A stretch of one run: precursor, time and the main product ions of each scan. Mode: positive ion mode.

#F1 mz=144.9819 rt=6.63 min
Mass|abundance
144.9807|55
131.9606|38
123.9689|19
121.9653|100

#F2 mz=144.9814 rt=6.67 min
Mass|abundance
131.9598|75
121.9643|100
103.9560|26
92.9470|26
84.9578|12

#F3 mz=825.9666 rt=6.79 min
Mass|abundance
825.9586|100
693.9489|11
690.0187|11
581.9352|29
551.4946|13
508.9216|9
507.1144|13
471.9559|18
471.9229|11
469.9059|14
346.1421|13
263.8960|11
249.0810|13
245.8941|23
227.9215|12
212.9063|9
196.8652|13
162.9977|9

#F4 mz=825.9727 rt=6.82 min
Mass|abundance
825.9702|100
799.0030|17
767.4880|20
693.9568|16
583.9299|17
551.5530|14
492.8555|17
476.2263|16
451.9436|13
359.9083|14
338.8792|14
337.9081|14
257.9093|23
252.9591|16
245.9394|18
245.8690|13
232.9126|17
190.9623|14

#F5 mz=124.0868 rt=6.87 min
Mass|abundance
124.0864|100
115.9629|11

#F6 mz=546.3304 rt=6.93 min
Mass|abundance
504.3421|11
490.2666|15
489.3138|13
488.3029|34
487.2947|63
432.2401|24
431.2478|54
386.3313|18
377.1731|11
376.1919|15
376.1558|19
375.1682|100
319.1067|73
264.0512|16
263.0475|51
231.1011|23
183.0804|15
125.0574|17

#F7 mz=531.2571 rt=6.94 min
Mass|abundance
531.2635|100
493.1996|5
488.3085|12
488.2477|5
487.2912|13
431.2323|18
387.0966|11
336.9243|14
328.2385|5
170.0712|10
119.9609|11

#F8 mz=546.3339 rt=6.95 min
Mass|abundance
524.9539|19
511.7199|7
510.4359|6
501.9573|12
488.3192|38
487.2895|100
433.1920|15
431.2298|40
410.2386|19
377.1772|17
375.1760|29
375.1636|20
375.1147|28
319.1025|35
283.1198|12
264.0434|15
263.0482|45
257.0099|19

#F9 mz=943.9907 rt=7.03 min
Mass|abundance
929.0184|55
721.8405|43
658.3638|50
650.3633|100
632.7922|95
618.1848|90
478.8268|82
425.1051|95
410.9767|30

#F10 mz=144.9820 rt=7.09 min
Mass|abundance
144.9790|100
132.9236|5
131.9587|17
122.9671|29
121.9677|94
117.9840|18

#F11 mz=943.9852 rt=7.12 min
Mass|abundance
943.9869|100
921.3401|7
888.9900|5
857.3636|12
852.7723|10
850.3344|17
826.4421|15
379.9964|7
315.2269|11
226.9944|26

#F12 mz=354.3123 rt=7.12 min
Mass|abundance
354.3113|18
352.1958|4
349.3211|20
337.2463|16
332.0860|11
331.2987|100
313.2892|13
311.2846|17
296.1616|22
295.1592|21
240.8919|16
230.1449|13
169.0400|21
125.0811|18

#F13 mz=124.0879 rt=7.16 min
Mass|abundance
124.1206|3
124.0870|100
123.9600|10
123.0875|6

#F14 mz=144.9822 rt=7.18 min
Mass|abundance
144.9805|88
133.9691|6
133.9579|5
123.9658|6
122.9717|12
121.9664|100
103.9543|9

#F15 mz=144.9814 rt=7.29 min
Mass|abundance
144.9800|100
123.9669|11
122.9430|6
121.9669|95
103.9564|22
85.0459|8

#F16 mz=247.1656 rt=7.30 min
Mass|abundance
247.1620|93
245.1025|26
206.1440|40
203.1394|26
165.9806|19
124.0893|100
124.0654|14
82.0712|18

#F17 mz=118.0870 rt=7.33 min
Mass|abundance
118.0844|100
116.9647|14

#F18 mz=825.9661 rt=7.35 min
Mass|abundance
825.9712|100
822.5210|11
787.0349|11
768.4948|13
768.4500|7
767.4863|26
693.9185|11
659.7983|8
581.9407|10
447.9072|11
429.9059|12
337.9098|8
265.9058|8
245.8767|10
234.8986|23
229.9295|9
207.1939|14
198.9663|13

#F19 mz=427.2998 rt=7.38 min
Mass|abundance
425.2089|71
407.3463|52
382.1852|100

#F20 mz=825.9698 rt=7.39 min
Mass|abundance
825.9699|100
822.0176|10
695.9682|10
694.9167|11
693.9855|11
690.0023|9
677.9807|13
565.5457|8
551.5303|8
469.9131|11
449.9100|12
415.9201|13
317.9056|20
286.8819|10
284.9008|9
246.9294|12
245.8943|13
176.0301|15

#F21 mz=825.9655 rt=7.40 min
Mass|abundance
825.9722|100
823.5921|13
808.9047|10
748.0490|11
581.9277|13
482.9846|12
337.9046|20
335.9066|11
319.9079|12
288.1576|9
263.8964|21
259.9458|14
247.9014|10
245.8947|14
243.8965|9
206.0829|9
198.9729|16
177.1285|16

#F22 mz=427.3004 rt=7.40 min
Mass|abundance
427.3008|100
425.2810|34
379.2021|9
360.9832|9
293.1005|10
283.0804|4
118.0960|14
96.9174|16

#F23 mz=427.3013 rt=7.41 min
Mass|abundance
427.2988|81
425.2862|100
425.2435|19
385.2328|11
384.2332|13
339.1111|16
287.9694|8
267.1549|15
253.0997|16
151.1502|12
123.0389|18
93.0692|18
87.0464|26

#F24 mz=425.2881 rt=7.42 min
Mass|abundance
425.2867|100
397.0765|5
365.0905|3
358.8890|6
343.2199|5
337.0148|6
311.1481|9
310.1147|7
271.0070|4
270.9823|5
101.0674|2

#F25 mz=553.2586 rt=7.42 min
Mass|abundance
553.2571|100
551.5030|21
550.3232|7
527.4924|7
510.9614|7
339.9456|7
339.9150|5
312.9786|4
308.7482|6
298.9428|11
248.9130|6
197.0846|11
179.0655|9
133.9731|9
117.0966|10
115.9585|10

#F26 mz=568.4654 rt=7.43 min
Mass|abundance
568.4575|100
565.5676|14
529.3788|11
426.8443|7
394.3901|13
389.1531|7
370.3674|8
369.3570|24
368.3544|99
312.2924|13
311.3004|32
311.2563|7
310.3027|8
283.2874|12
256.8100|14
181.0859|12
123.1138|9
95.0877|14

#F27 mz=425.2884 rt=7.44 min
Mass|abundance
425.2904|100
423.2935|13
383.2061|10
340.9843|10
268.2231|5
263.9345|13
243.9284|12
124.0850|18

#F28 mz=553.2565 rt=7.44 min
Mass|abundance
553.2582|100
551.6298|5
551.5015|56
551.4448|20
550.3295|14
537.3871|9
500.2109|10
419.1827|7
403.1921|5
394.2943|12
348.0066|5
298.3287|10
284.1888|9
270.1360|8
248.1302|11
177.1128|14

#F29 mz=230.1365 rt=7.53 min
Mass|abundance
230.1368|100
163.0019|31

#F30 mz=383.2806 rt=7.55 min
Mass|abundance
381.2977|85
326.0168|45
323.2541|42
322.2379|100
257.1316|57
253.1800|68

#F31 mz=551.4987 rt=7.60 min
Mass|abundance
551.4990|100
549.9277|5
543.4508|4
528.2333|10
508.9442|11
444.6591|5
429.9810|8
317.1333|7
314.8783|4
309.2875|11
246.9208|10
207.2100|10
157.1141|12
117.9620|9
115.9576|9
109.1058|11
97.0989|9

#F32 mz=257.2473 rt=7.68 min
Mass|abundance
257.2498|100
251.0361|11
249.8627|12
109.0727|18
89.0570|5

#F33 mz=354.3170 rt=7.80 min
Mass|abundance
354.3161|94
349.3241|17
333.3000|34
332.3087|30
332.0301|13
331.3033|100
331.2612|10
316.7729|13
314.2777|18
313.2970|22
299.1033|15
295.2744|17
292.2686|11
276.8753|13
268.2690|12
153.1055|17
99.0580|17
97.0488|21

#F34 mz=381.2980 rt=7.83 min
Mass|abundance
381.3011|100
379.1559|10
338.3421|5
323.0757|6
321.1689|5
243.9500|11
173.0201|4
162.9098|7
123.0258|7
121.0633|8
90.9760|6

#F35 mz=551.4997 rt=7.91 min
Mass|abundance
551.5018|100
547.8350|5
527.9746|5
526.9586|11
517.9199|9
493.0559|11
485.1066|7
465.2597|6
405.2754|8
393.0439|6
381.3143|7
367.9236|10
346.1960|8
340.9387|7
328.7911|7
298.3602|9
137.1369|7
115.9672|8

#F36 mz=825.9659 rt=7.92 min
Mass|abundance
825.9730|100
767.4803|16
711.9329|15
689.9771|9
675.9799|10
555.7654|12
551.5035|12
453.9481|9
399.9161|9
381.8590|12
360.9073|9
355.9113|8
305.0357|7
262.8861|12
250.9090|14
238.9599|14
198.9686|16
183.9100|13

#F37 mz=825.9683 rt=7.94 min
Mass|abundance
825.9608|100
808.2432|9
767.4865|10
711.9724|8
693.9717|20
677.9918|8
601.6968|9
563.9577|8
559.9412|8
451.8897|7
339.9156|11
337.8899|16
332.9768|12
317.9343|9
246.9218|8
209.1204|10
203.8892|10
198.9839|13

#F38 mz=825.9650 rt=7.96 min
Mass|abundance
825.9769|100
781.4426|13
695.9659|14
693.9430|16
582.9465|12
581.9479|15
581.9125|13
561.8890|12
454.9431|16
453.3111|20
449.9189|13
361.1587|15
339.9128|11
332.8339|12
321.9145|13
245.8911|14
243.8449|14
173.0405|13

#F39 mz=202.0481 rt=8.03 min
Mass|abundance
202.0465|100
196.0068|11
162.9104|12
157.1338|16
114.9458|11

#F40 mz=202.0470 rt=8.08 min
Mass|abundance
202.0482|100
179.9805|16
87.0304|20

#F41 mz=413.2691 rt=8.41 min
Mass|abundance
396.4199|56
370.1964|19
369.7926|60
305.1675|67
295.1620|49
268.0895|74
267.1791|51
243.0468|100
226.9420|82
171.0092|58
163.1464|46

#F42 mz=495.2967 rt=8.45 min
Mass|abundance
495.2973|100
493.5253|2
467.8676|4
458.4137|3
457.1479|5
409.1286|4
332.9108|5
328.9106|4
285.0705|2
284.2735|3
282.8209|2
246.8009|4
138.8972|4
101.0553|2

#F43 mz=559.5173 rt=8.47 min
Mass|abundance
559.5231|100
557.4404|5
521.0138|9
457.2676|6
403.3063|4
388.7495|11
383.1585|2
349.2148|6
291.2105|5
283.1720|7
216.9205|8
181.1241|10

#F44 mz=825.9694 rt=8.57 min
Mass|abundance
825.9706|100
780.5930|11
747.3934|13
693.9493|25
629.3361|9
581.9391|30
515.1367|11
497.2272|15
467.9223|11
413.9470|10
410.7468|13
405.8535|11
336.8972|13
288.9695|12
267.1831|16
263.7833|12
256.9665|12
254.9272|11

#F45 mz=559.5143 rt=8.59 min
Mass|abundance
559.5135|100
436.4988|7
391.3386|9
307.1462|6
284.8061|6
281.0978|8
200.9476|6
107.9681|9

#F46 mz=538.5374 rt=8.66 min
Mass|abundance
536.7604|5
536.5845|7
492.1337|7
441.2621|8
430.8337|12
385.7789|7
370.0994|9
343.8351|4
299.3060|26
284.2899|6
283.3134|7
283.2781|6
282.2824|100
281.2971|21
270.2732|10
237.0716|7

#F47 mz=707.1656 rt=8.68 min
Mass|abundance
707.1729|100
538.4912|11
537.4913|36
537.4582|11
446.1308|15
431.0916|14
407.2426|10
385.2392|10
340.9300|10
300.0589|11
262.1127|12
261.1628|10
241.0948|12
229.0856|11
176.0321|13
175.1284|15
109.1054|12
91.9747|11

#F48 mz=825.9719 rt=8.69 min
Mass|abundance
825.9630|100
822.4877|17
758.0531|13
731.0195|13
693.9382|20
593.5255|12
561.9318|15
474.1205|12
443.2242|15
359.9044|11
357.9092|18
301.1651|12
265.9113|13
246.9260|22
238.9115|13
228.9050|11
215.0910|19
97.1027|17

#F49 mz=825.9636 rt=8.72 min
Mass|abundance
825.9697|100
737.4071|14
735.3600|11
732.8049|11
695.9254|10
693.9551|18
633.6329|11
582.9500|11
566.5126|10
559.9275|9
442.7018|11
432.9254|10
402.9489|11
367.2663|9
350.0253|11
266.8616|9
245.8997|11
101.0688|19

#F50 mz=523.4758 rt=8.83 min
Mass|abundance
523.4718|100
521.5693|10
521.3798|8
434.0557|6
381.3152|4
357.1442|4
356.1603|9
298.3163|10
226.0237|11
208.9175|11
190.8999|8
109.1002|9
99.0775|11
81.0702|10

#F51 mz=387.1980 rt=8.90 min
Mass|abundance
387.1971|100
385.2213|16
373.1618|8
339.3423|8
329.1229|8
296.1497|10
179.0642|11
142.0335|4

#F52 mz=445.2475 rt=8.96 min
Mass|abundance
443.1833|35
406.2641|26
400.2140|49
399.2294|62
367.2701|52
349.2372|57
295.0742|35
293.1559|100

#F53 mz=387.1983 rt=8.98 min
Mass|abundance
387.1974|100
385.2577|35
385.2134|15
345.2181|7
344.2195|20
341.1381|10
318.2005|9
223.0522|9

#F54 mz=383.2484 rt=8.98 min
Mass|abundance
381.1898|10
361.8141|12
353.7423|7
344.2267|27
344.1727|12
343.2363|16
342.2161|100
342.1664|15
338.3461|12
317.1984|17
315.2050|57
315.1614|16
253.0957|18
216.9047|5
182.0580|13
167.1424|18
109.1048|23
87.0443|24

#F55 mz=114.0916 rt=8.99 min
Mass|abundance
114.0887|100
114.0631|22

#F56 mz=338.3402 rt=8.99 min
Mass|abundance
338.3450|100
321.3148|30
292.9599|12
279.1125|14
277.1409|18
208.0857|18
197.0491|12
181.0914|18
142.1273|24
109.1037|17

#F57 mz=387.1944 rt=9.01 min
Mass|abundance
385.2579|82
385.1986|22
344.2174|57
249.1036|100
129.0567|46

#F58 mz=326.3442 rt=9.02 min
Mass|abundance
326.3399|100
279.9068|7
271.1262|12
261.8576|9
256.2556|10
251.9083|5
238.8659|4
238.2536|9
232.8702|8
205.0862|8
88.0780|6

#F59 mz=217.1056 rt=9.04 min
Mass|abundance
217.1082|100
111.1072|13

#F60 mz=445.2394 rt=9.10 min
Mass|abundance
445.2424|100
403.1937|8
399.2381|16
398.2170|5
385.3236|10
265.1823|5
242.2866|14
218.9121|12

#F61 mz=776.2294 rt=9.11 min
Mass|abundance
776.2301|22
743.1981|20
447.1022|18
446.1220|51
445.1252|43
429.0901|26
389.1152|18
373.0917|30
372.0990|41
371.0986|66
371.0458|19
361.0266|28
355.0692|100
299.0568|79
285.0102|18
225.0362|23
223.0570|20
167.0596|29

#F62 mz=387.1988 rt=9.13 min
Mass|abundance
387.1963|100
385.3455|4
385.2290|13
341.1977|9
312.3119|7
295.8185|13
194.1310|12
170.0020|16
80.9466|14

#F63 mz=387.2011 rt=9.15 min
Mass|abundance
387.2054|100
385.2500|50
329.3326|23
328.3440|5
328.3073|15
255.0730|4
248.1571|13
235.1255|18
215.0306|15
166.0960|14
99.0456|22
80.9506|20

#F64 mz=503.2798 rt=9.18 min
Mass|abundance
503.2842|100
501.3001|5
462.3119|16
427.1887|10
416.1578|8
335.1953|9
332.1795|10
265.1880|11
234.0551|11
230.9845|6
215.1008|14

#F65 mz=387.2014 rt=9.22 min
Mass|abundance
387.1965|100
385.3089|22
385.2580|22
341.2096|20
255.0932|6
229.9299|17
223.0700|32

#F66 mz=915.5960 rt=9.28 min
Mass|abundance
915.5993|100
911.6764|2
674.3719|5
673.3828|13
646.3506|6
645.3441|18
552.5136|2
551.4931|2
512.3244|2
405.1380|10
365.1030|2
347.0960|3
328.2947|2
327.2910|4
299.2589|4
257.1293|2
244.2431|2
183.0649|2

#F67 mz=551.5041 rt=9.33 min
Mass|abundance
551.5090|100
549.4771|5
513.6946|4
479.4003|6
329.1253|12
298.3430|8
268.9272|9
233.1237|13
207.2015|12
123.1176|12
109.0993|13
95.0842|15

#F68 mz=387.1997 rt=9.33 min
Mass|abundance
387.1972|100
385.2574|17
385.2297|29
372.2513|21
342.2064|41
341.1912|46
339.3089|13
305.1718|7
283.1440|21
266.2594|22
136.1218|21

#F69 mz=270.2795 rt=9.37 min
Mass|abundance
270.2797|100
182.0712|4

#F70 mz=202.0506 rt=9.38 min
Mass|abundance
179.9733|84
143.1068|100

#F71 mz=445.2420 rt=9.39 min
Mass|abundance
445.2413|100
443.3110|14
387.1946|7
190.8842|7
168.1100|16

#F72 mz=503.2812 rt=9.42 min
Mass|abundance
501.3240|61
441.2509|88
409.1142|75
277.1389|73
193.1071|100
107.9635|92
82.9909|67

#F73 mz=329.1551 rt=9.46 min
Mass|abundance
329.1598|100
311.1185|8
270.2791|9
270.2564|19
263.8989|12
220.8752|17

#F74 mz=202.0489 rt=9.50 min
Mass|abundance
202.0476|100
202.0056|16
201.1204|11
201.0492|16
200.9653|27

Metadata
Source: Staphylococcus aureus
MS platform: maXis
Clinical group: atopic dermatitis
Extract: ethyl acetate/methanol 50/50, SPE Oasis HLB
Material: bacterial isolate extract
Data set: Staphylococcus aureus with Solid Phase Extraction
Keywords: metabolomics, LC-MS
